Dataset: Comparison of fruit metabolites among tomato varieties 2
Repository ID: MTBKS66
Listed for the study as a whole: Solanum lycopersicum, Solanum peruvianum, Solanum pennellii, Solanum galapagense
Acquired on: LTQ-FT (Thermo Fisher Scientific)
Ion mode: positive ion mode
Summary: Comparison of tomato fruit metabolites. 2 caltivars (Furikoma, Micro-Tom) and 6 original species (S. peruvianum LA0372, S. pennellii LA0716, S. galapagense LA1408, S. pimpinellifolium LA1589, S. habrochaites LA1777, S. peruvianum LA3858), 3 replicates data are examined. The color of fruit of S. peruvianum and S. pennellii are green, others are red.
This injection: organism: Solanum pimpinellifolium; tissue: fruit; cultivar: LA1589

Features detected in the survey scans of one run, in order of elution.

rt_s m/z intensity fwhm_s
13 1361.279 6.9e3 6
16 611.301 5.0e3 11
17 1361.262 1.2e4 6
17 268.955 7.0e3 12
17 610.245 3.2e3 11
20 553.587 4.9e3 23
27 541.284 5.4e3 11
27 810.480 3.6e3 17
28 269.949 1.5e4 30
28 821.411 1.2e4 16
30 312.999 1.7e4 16
30 378.031 6.9e3 16
30 309.000 5.1e3 19
31 811.383 1.5e4 36
33 819.922 6.8e3 41
33 609.241 6.6e3 21
33 1217.507 4.4e3 22
35 377.043 7.3e3 44
35 1102.665 6.5e3 43
38 309.005 4.8e4 13
38 1361.272 1.1e4 46
38 810.466 7.9e3 50
38 415.193 4.6e3 24
38 810.023 3.6e3 13
39 818.422 4.6e4 22
39 829.901 1.9e4 22
39 415.200 1.5e4 27
39 553.933 1.5e4 16
41 313.992 1.4e4 44
41 641.274 7.8e3 22
41 310.998 6.6e3 17
42 810.937 2.1e4 16
42 1139.653 1.4e4 13
42 1495.792 7.4e3 25
42 1219.571 7.1e3 21
42 1218.511 6.2e3 17
42 570.315 4.6e3 21
44 267.952 4.7e4 13
47 378.030 7.8e3 11
49 376.034 8.2e3 49
